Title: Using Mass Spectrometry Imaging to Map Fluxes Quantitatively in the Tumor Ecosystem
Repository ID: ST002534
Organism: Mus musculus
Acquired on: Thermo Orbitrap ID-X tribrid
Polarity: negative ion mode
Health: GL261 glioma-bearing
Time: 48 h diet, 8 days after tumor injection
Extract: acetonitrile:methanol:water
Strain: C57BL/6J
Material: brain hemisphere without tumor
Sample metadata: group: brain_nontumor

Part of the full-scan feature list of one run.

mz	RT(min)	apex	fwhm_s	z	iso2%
96.960	15.04	2.9e3	79	-	-
116.959	15.04	2.9e3	35	-	-
76.970	15.07	3.2e4	8	-	-
93.019	15.07	6.1e3	31	-	-
87.009	15.07	5.6e3	33	-	-
85.030	15.07	5.4e3	20	-	-
75.009	15.07	3.9e3	37	-	-
116.035	15.07	2.1e3	16	-	-
95.025	15.07	1.8e3	28	-	-
94.993	15.10	2.9e4	32	-	-
133.014	15.10	6.7e3	24	-	-
98.025	15.10	5.6e3	8	-	-
125.900	15.10	5.3e3	22	-	-
91.031	15.10	4.1e3	28	-	-
96.970	15.10	3.1e3	55	-	-
142.051	15.10	2.1e3	45	-	-
116.072	15.10	2.0e3	10	-	-
94.001	15.10	1.9e3	26	-	-
114.020	15.10	1.7e3	36	-	-
91.040	15.13	5.2e3	14	-	-
130.087	15.13	3.7e3	43	-	-
121.029	15.13	3.0e3	16	-	-
135.045	15.13	2.8e3	57	-	-
82.030	15.13	2.1e3	26	-	-
158.950	15.17	4.5e3	71	-	-
74.025	15.17	3.0e3	12	-	-
143.035	15.17	1.7e3	16	-	-
93.000	15.20	6.3e3	18	-	-
216.922	15.20	2.0e3	16	-	-
96.009	15.23	2.3e3	14	-	-
116.072	15.23	1.9e3	16	-	-
129.056	15.23	1.7e3	22	-	-
116.928	15.26	9.6e3	14	-	-
97.041	15.26	2.4e3	8	-	-
100.040	15.26	1.8e3	28	-	-
121.041	15.30	4.1e3	26	-	-
107.934	15.30	4.0e3	10	-	-
120.972	15.30	2.4e3	43	-	-
82.030	15.30	2.0e3	16	-	-
114.936	15.30	1.8e3	12	-	-
92.034	15.33	3.2e4	24	-	-
98.025	15.33	4.5e3	16	-	-
418.843	15.33	2.8e3	93	-	-
94.001	15.33	2.4e3	18	-	-
118.009	15.33	2.2e3	22	-	-
74.994	15.33	2.1e3	12	-	-
127.897	15.33	2.1e3	12	-	-
88.988	15.33	2.0e3	18	-	-
550.830	15.33	1.9e3	45	-	-
96.977	15.36	5.1e3	49	-	-
173.496	15.36	4.2e3	16	-	-
154.960	15.36	3.3e3	43	-	-
103.038	15.36	2.9e3	8	-	-
87.045	15.36	1.9e3	39	-	-
157.123	15.40	5.3e3	32	-	-
166.957	15.40	2.3e3	16	-	-
116.035	15.40	2.2e3	20	-	-
390.878	15.40	1.8e3	28	-	-
76.970	15.43	3.1e4	22	-	-
138.935	15.46	3.6e3	33	-	-
118.009	15.46	2.3e3	16	-	-
483.849	15.46	1.9e3	20	-	-
115.040	15.50	2.3e3	30	-	-
109.041	15.50	2.0e3	41	-	-
131.035	15.50	1.9e3	43	-	-
83.025	15.53	6.5e3	22	-	-
87.009	15.53	6.0e3	22	-	-
98.025	15.53	5.3e3	12	-	-
116.035	15.53	1.8e3	10	-	-
94.993	15.56	3.0e4	16	-	-
133.014	15.56	6.4e3	24	-	-
90.971	15.56	5.6e3	24	-	-
162.982	15.56	2.0e3	30	-	-
82.030	15.56	1.8e3	26	-	-
274.882	15.59	1.1e4	18	-	-
191.020	15.59	9.5e3	14	-	-
99.926	15.59	4.5e3	10	-	-
85.029	15.59	4.3e3	24	-	-
195.906	15.59	2.9e3	8	-	-
116.959	15.59	2.3e3	32	-	-
157.123	15.63	4.4e3	16	-	-
87.045	15.66	2.1e3	18	-	-
127.897	15.66	1.9e3	18	-	-
92.034	15.69	3.0e4	10	-	-
107.934	15.69	6.5e3	10	-	-
176.961	15.69	5.9e3	41	-	-
175.960	15.69	5.1e3	33	-	-
75.962	15.69	3.7e3	18	-	-
102.056	15.69	2.8e3	20	-	-
94.001	15.69	2.5e3	14	-	-
105.936	15.79	1.3e4	51	-	-
90.971	15.79	5.5e3	16	-	-
157.949	15.79	4.0e3	59	-	-
135.045	15.79	2.2e3	8	-	-
92.034	15.82	3.0e4	8	-	-
93.019	15.82	6.6e3	24	-	-
114.936	15.82	3.2e3	28	-	-
93.009	15.82	3.1e3	24	-	-
91.040	15.86	4.6e3	12	-	-
121.041	15.86	3.5e3	10	-	-
191.020	15.89	1.4e4	16	-	-
172.958	15.92	6.4e3	10	-	-
125.899	15.92	4.9e3	12	-	-
116.934	15.92	2.5e3	16	-	-
